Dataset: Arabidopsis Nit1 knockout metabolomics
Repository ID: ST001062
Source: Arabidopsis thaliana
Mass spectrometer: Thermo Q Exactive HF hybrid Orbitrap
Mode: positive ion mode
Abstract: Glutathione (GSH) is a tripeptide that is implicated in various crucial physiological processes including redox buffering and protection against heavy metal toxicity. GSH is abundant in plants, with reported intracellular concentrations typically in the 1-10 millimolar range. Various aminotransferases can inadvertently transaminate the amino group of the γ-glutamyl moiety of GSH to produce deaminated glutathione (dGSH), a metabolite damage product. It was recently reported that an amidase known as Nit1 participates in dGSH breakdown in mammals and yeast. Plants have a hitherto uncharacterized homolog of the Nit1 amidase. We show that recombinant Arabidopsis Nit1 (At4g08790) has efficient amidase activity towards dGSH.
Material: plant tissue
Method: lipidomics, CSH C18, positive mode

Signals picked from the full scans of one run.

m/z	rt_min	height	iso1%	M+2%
214.1485	8.54	4.1e5	-	-
917.7356	8.54	4.0e5	-	-
666.5830	8.55	8.3e5	47	-
960.8038	8.55	4.1e5	-	-
240.2689	8.57	3.9e5	-	-
150.0269	8.58	3.2e6	-	-
766.6513	8.58	1.5e6	48	-
436.3427	8.58	7.8e5	-	-
599.5047	8.58	6.6e5	54	-
769.4878	8.58	3.2e5	52	-
522.5618	8.59	9.7e5	41	6
597.4890	8.59	7.2e5	41	-
371.2411	8.59	4.1e5	-	-
279.1740	8.59	3.8e5	-	-
747.6085	8.59	3.6e5	-	-
710.6463	8.60	4.3e5	64	-
941.6532	8.64	6.8e5	71	28
150.0269	8.65	2.9e6	4	-
1015.8099	8.65	4.3e5	57	-
716.6724	8.65	6.0e5	58	-
851.6741	8.65	3.4e5	-	-
132.1385	8.67	4.7e5	-	-
279.1776	8.68	4.1e5	-	-
675.5914	8.68	9.9e5	54	-
1040.2831	8.68	5.0e5	93	101
214.0341	8.68	4.0e5	-	-
635.5983	8.68	3.4e5	-	-
670.6359	8.69	5.6e5	48	-
1016.8486	8.69	5.0e5	77	40
279.1415	8.69	4.1e5	-	-
751.6390	8.70	1.9e6	56	18
772.6144	8.70	6.2e5	-	-
790.5993	8.70	5.0e5	39	-
773.6215	8.71	2.5e6	63	17
338.3422	8.71	3.3e5	-	-
214.1020	8.72	1.5e6	-	-
789.5955	8.72	7.9e5	-	-
214.1459	8.72	4.4e5	-	-
750.6304	8.72	4.4e5	-	-
279.1454	8.72	3.9e5	-	-
214.0708	8.72	3.8e5	-	-
920.3131	8.73	9.7e5	-	-
921.3136	8.73	9.2e5	93	46
130.1615	8.75	3.8e5	-	-
654.6560	8.76	9.1e5	60	14
758.0023	8.77	5.9e5	85	-
409.3835	8.77	4.1e5	31	-
659.6117	8.78	6.2e5	51	-
722.7035	8.78	3.6e5	-	-
680.5993	8.79	3.3e5	53	-
209.0811	8.82	9.3e5	-	-
191.0707	8.82	7.4e5	-	-
1021.8010	8.82	4.2e5	75	32
131.1625	8.83	2.4e6	4	-
865.6899	8.83	1.6e6	38	-
1081.3105	8.83	1.5e6	-	-
1105.3108	8.83	8.6e5	100	87
860.7344	8.83	8.5e5	57	-
264.3284	8.83	5.1e5	-	-
884.7108	8.83	3.9e5	64	-
1109.3113	8.83	3.5e5	-	-
722.6673	8.83	3.3e5	-	-
727.6226	8.83	3.3e5	-	-
1082.3132	8.84	1.6e6	89	67
263.8199	8.84	1.4e6	-	-
264.0695	8.84	1.3e6	36	-
263.5698	8.84	1.3e6	-	-
1055.4322	8.84	9.3e5	80	66
263.8289	8.84	8.1e5	-	-
264.3193	8.84	8.0e5	23	-
264.0785	8.84	7.9e5	33	-
1126.3748	8.84	7.9e5	47	-
263.5789	8.84	7.7e5	-	-
1040.2745	8.84	6.4e5	84	55
1124.3779	8.85	6.5e5	98	-
1055.1670	8.86	8.6e5	-	-
1055.1933	8.86	5.9e5	-	-
1039.2773	8.86	5.2e5	-	-
1055.4701	8.86	3.3e5	-	-
144.1750	8.87	6.1e5	-	-
214.0709	8.87	4.0e5	-	-
866.7279	8.88	2.4e6	86	20
871.6801	8.88	1.6e6	59	27
1108.3123	8.88	6.3e5	-	-
265.1442	8.88	3.2e5	-	-
731.6326	8.89	3.8e5	-	-
955.6545	8.92	3.9e5	52	52
920.7713	8.93	2.3e6	65	23
913.6694	8.93	1.8e6	51	29
962.8195	8.93	1.0e6	59	21
919.7511	8.93	9.6e5	-	-
882.7351	8.93	8.9e5	56	19
543.4933	8.93	4.4e5	40	-
223.1808	8.93	4.1e5	-	-
976.8336	8.93	3.9e5	48	-
764.6357	8.93	3.4e5	64	-
447.3480	8.93	3.2e5	-	-
135.0840	8.95	3.3e5	-	-
704.6354	8.95	5.4e5	57	11
504.5149	8.95	5.3e5	52	-
